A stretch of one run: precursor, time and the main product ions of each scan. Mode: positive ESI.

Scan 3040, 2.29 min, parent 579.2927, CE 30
(184.0738 100)
(411.4139 26)
(451.9589 31)

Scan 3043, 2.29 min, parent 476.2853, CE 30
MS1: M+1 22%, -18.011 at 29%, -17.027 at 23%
(59.0603 81)
(88.1118 95)
(97.0642 100)
(99.0437 74)
(107.0858 73)
(113.0586 94)
(123.0802 70)
(279.9442 78)

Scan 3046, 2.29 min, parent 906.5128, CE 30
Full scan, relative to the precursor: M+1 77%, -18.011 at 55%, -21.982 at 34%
(117.1271 2)
(125.0002 3)
(163.8648 2)
(184.0731 100)
(185.0756 2)
(355.1925 2)
(804.4606 2)

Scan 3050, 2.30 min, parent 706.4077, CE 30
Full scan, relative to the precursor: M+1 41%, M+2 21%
(86.0965 3)
(125.0005 1)
(184.0731 100)
(706.4085 3)

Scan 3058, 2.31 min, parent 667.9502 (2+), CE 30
(166.1590 6)
(184.0732 100)
(184.1703 5)
(185.0765 5)
(202.1083 6)
(254.5015 4)
(284.1858 4)
(375.7648 4)
(385.2697 11)
(476.3190 6)
(482.9492 3)
(485.2850 5)
(517.3603 15)
(517.8596 6)
(567.3660 4)
(576.3739 5)
(667.9506 84)
(868.5455 9)
(869.5443 5)
(1151.7240 25)
(1152.7311 15)
(1304.8677 4)

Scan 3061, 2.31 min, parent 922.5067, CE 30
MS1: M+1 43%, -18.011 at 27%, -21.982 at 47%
(104.1069 3)
(113.8475 2)
(125.0001 2)
(184.0522 4)
(184.0731 100)
(185.0768 4)
(353.0011 2)
(462.9174 2)
(490.2816 2)
(659.2271 2)

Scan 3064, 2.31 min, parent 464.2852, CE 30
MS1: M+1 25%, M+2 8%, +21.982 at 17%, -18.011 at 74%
(99.0434 100)
(179.1833 49)
(271.7677 47)
(281.6866 51)
(341.6992 50)

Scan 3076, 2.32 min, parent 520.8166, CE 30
(86.0962 2)
(123.1168 1)
(184.0730 100)
(185.0765 4)
(216.1226 2)

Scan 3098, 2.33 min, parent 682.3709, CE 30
(86.0964 3)
(143.1722 1)
(184.0731 100)

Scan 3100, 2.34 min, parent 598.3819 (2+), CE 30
(171.3242 7)
(184.1699 18)
(246.1327 49)
(268.3910 7)
(316.2777 7)
(325.7231 10)
(334.7286 13)
(335.2318 8)
(375.7694 14)
(406.7550 8)
(426.2733 14)
(447.7937 8)
(461.5067 8)
(476.3180 28)
(476.8208 15)
(548.3425 13)
(585.3765 10)
(598.3838 100)
(707.0851 8)
(745.9189 10)
(868.5434 16)
(869.5567 11)

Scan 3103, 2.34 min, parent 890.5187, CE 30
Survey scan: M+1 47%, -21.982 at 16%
(124.9992 3)
(184.0731 100)
(185.0760 3)
(832.4176 2)

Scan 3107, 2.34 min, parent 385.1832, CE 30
(59.0602 59)
(88.1124 67)
(97.0650 100)
(110.8623 54)
(148.8476 53)
(258.1289 65)

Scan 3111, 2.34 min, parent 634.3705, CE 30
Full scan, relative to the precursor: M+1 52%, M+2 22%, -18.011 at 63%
(88.1123 6)
(164.9957 5)
(184.0732 100)
(398.0639 6)

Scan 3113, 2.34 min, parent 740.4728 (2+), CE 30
(184.0732 100)
(184.1696 16)
(202.1068 9)
(262.4073 9)
(353.6140 12)
(501.5084 10)
(589.3845 10)
(589.8851 13)
(740.4756 83)
(1295.7874 20)
(1296.7703 13)

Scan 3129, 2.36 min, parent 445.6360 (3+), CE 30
(202.1070 42)
(234.1783 33)
(257.6402 16)
(282.4802 18)
(284.1867 23)
(334.7281 100)
(445.6356 63)
(528.2402 16)
(576.3727 82)
(576.8713 51)
(580.7224 19)
(585.3744 27)
(1255.2290 21)

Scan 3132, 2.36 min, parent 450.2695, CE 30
(88.1118 100)
(88.9191 83)
(97.0650 86)
(99.0437 93)
(115.0747 92)

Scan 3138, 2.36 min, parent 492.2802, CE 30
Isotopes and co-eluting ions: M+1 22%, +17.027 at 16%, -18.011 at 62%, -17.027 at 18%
(59.0604 72)
(83.0860 59)
(88.1120 95)
(97.0646 66)
(109.1013 54)
(115.0741 70)
(232.8107 53)
(307.1052 78)
(356.9763 56)
(363.1736 100)

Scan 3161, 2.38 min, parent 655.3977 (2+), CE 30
(142.0956 12)
(184.0733 100)
(184.1699 18)
(202.1080 22)
(216.1221 60)
(284.1888 17)
(323.3417 12)
(504.8048 19)
(533.8621 13)
(548.3453 21)
(548.8393 20)
(629.3217 20)
(655.3964 96)
(1012.5988 16)
(1013.6042 13)
(1126.6125 13)

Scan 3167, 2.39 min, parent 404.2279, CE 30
(64.9628 34)
(88.1121 100)
(97.0651 47)
(109.1005 46)
(123.1157 43)
(300.0883 36)
(301.8741 32)

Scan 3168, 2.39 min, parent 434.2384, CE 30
(75.0335 55)
(88.1120 100)
(110.9900 52)
(116.9222 57)
(123.0808 66)
(191.9071 56)
(266.0040 52)
(282.9329 55)

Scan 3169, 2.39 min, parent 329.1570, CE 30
(63.9834 84)
(95.2124 99)
(243.8581 96)
(329.1569 100)

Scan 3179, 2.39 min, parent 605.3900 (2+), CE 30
(184.0730 100)
(184.1700 11)
(216.1234 27)
(217.1237 11)
(318.5105 10)
(376.2476 10)
(397.7772 14)
(548.4922 11)
(555.3398 11)
(605.3932 60)
(912.5717 13)
(1035.1523 11)

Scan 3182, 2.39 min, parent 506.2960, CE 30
(88.1121 100)
(99.0441 56)
(104.1073 63)
(447.2368 65)

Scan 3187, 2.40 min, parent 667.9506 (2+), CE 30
(166.1592 8)
(174.3262 3)
(175.9485 3)
(184.0733 83)
(184.1698 7)
(202.1067 8)
(246.4243 3)
(284.1859 7)
(302.1966 7)
(375.7680 11)
(376.2659 3)
(385.2707 18)
(386.2766 4)
(467.2117 4)
(467.3525 8)
(476.3177 12)
(485.2850 9)
(517.3544 22)
(517.8577 11)
(518.3613 4)
(538.1295 3)
(567.3601 6)
(576.3753 5)
(667.9507 100)
(768.4719 6)
(850.5482 6)
(868.5509 14)
(869.5621 5)
(1033.6991 4)
(1151.7306 35)
(1152.7294 20)

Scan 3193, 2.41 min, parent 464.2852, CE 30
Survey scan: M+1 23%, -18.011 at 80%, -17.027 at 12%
(86.0961 100)
(99.0445 84)
(203.9023 64)

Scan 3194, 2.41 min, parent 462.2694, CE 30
(60.9038 57)
(88.1120 100)
(97.0649 62)
(102.1274 94)
(108.0543 64)
(113.0596 62)
(165.0430 66)
(185.1306 68)
(186.8771 65)
(250.2510 69)

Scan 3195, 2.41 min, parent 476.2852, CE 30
(59.0602 74)
(64.0663 63)
(88.1121 92)
(113.0592 67)
(123.0801 60)
(210.2180 69)
(216.1718 86)
(233.1546 90)
(375.2636 100)

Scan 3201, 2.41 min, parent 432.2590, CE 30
(60.6955 28)
(75.7843 29)
(88.1123 100)
(119.0850 72)
(277.3499 31)

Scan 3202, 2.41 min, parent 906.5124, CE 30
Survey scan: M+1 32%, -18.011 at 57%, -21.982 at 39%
(104.1072 3)
(184.0730 100)
(289.3281 2)
(833.1187 2)

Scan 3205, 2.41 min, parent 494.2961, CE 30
(99.0438 54)
(102.0909 36)
(104.1066 86)
(123.1163 42)
(161.0610 36)
(169.1719 32)
(184.0738 100)
(346.1510 45)

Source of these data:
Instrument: Thermo Orbitrap ID-X Tribrid
Run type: pooled QC
Method: positive mode lipidomics, C18
Sample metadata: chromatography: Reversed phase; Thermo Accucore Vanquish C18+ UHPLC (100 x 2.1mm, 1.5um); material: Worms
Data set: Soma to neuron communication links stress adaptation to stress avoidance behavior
